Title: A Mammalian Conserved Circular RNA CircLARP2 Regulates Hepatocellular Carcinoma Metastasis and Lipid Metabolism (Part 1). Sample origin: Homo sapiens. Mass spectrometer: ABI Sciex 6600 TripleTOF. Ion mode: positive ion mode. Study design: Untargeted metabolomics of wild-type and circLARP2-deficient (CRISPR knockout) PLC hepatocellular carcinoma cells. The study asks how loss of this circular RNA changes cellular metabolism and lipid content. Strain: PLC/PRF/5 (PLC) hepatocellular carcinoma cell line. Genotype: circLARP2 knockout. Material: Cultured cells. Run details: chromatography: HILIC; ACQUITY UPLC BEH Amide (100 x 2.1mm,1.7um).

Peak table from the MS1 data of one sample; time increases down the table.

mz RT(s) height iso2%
595.545 1109 1.6e6 -
661.612 1110 2.0e7 -
1073.019 1110 1.3e7 35
1047.001 1110 1.1e7 23
1009.854 1110 1.1e7 34
1032.984 1110 9.3e6 -
1059.002 1110 9.3e6 -
1066.972 1110 4.4e6 -
958.917 1110 2.7e6 -
896.840 1110 2.1e6 -
764.726 1110 1.8e6 -
551.503 1111 2.4e7 -
633.617 1111 1.1e7 13
906.884 1111 9.1e6 -
983.838 1111 7.6e6 35
381.351 1111 7.3e6 -
635.596 1111 7.1e6 -
932.903 1111 5.9e6 -
659.632 1111 3.2e6 -
769.680 1111 2.3e6 -
738.710 1111 2.2e6 -
1021.989 1111 2.2e6 -
1052.936 1111 1.8e6 -
1078.952 1111 1.7e6 -
765.729 1111 1.6e6 -
941.849 1111 1.1e7 27
1241.020 1111 3.4e6 40
553.509 1111 1.8e6 -
607.601 1112 7.8e6 -
743.665 1112 5.5e6 -
880.869 1112 3.2e6 -
911.839 1112 2.8e6 -
957.823 1112 1.6e6 -
901.797 1112 1.6e6 -
1028.956 1113 2.6e7 66
1033.913 1113 3.3e6 -
701.644 1113 1.8e6 -
1056.985 1114 4.8e6 -
1054.973 1114 3.0e6 -
637.590 1114 2.4e6 -
1023.873 1114 1.7e6 -
996.933 1114 1.6e6 -
1007.896 1114 1.0e7 19
951.868 1114 8.4e6 25
981.880 1114 6.8e6 26
617.550 1114 2.2e6 -
998.946 1114 2.0e6 -
1023.949 1114 1.9e6 -
1022.945 1114 1.8e6 -
677.645 1115 6.8e6 -
591.534 1115 3.5e6 -
673.648 1116 2.2e7 -
950.908 1116 2.1e7 23
563.539 1116 1.8e7 -
703.659 1116 1.2e7 16
972.930 1116 1.1e7 -
974.946 1116 8.5e6 -
1539.451 1116 4.2e6 68
675.628 1116 1.8e6 -
537.523 1117 2.1e7 10
925.853 1117 1.4e7 19
675.662 1117 9.3e6 -
1130.059 1117 8.7e6 35
903.872 1117 7.4e6 22
761.716 1117 5.1e6 -
1518.387 1117 5.1e6 64
929.887 1117 4.9e6 -
1047.928 1117 4.0e6 -
806.773 1117 2.4e6 -
1286.005 1117 2.3e6 -
1365.145 1117 2.3e6 -
941.828 1117 2.2e6 -
1000.964 1117 1.9e6 -
747.700 1117 1.9e6 -
1281.050 1117 2.5e7 45
565.554 1117 1.6e7 9
1492.371 1117 1.1e7 60
593.586 1117 8.4e6 -
245.226 1117 4.0e6 -
285.257 1117 3.5e6 -
773.656 1117 3.2e6 -
535.508 1117 3.0e6 -
327.304 1117 2.9e6 -
738.698 1117 2.9e6 -
255.210 1117 2.8e6 -
1309.078 1117 2.7e6 -
520.508 1117 2.7e6 -
899.839 1117 2.6e6 -
895.680 1117 2.2e6 -
933.863 1117 1.9e6 -
271.241 1117 1.7e6 -
509.492 1117 1.7e6 -
243.210 1118 1.9e7 -
257.226 1118 1.8e7 -
215.179 1118 1.5e7 -
259.242 1118 1.2e7 -
735.700 1118 9.2e6 38
203.179 1118 8.4e6 -
217.195 1118 6.3e6 -
1470.394 1118 5.8e6 64
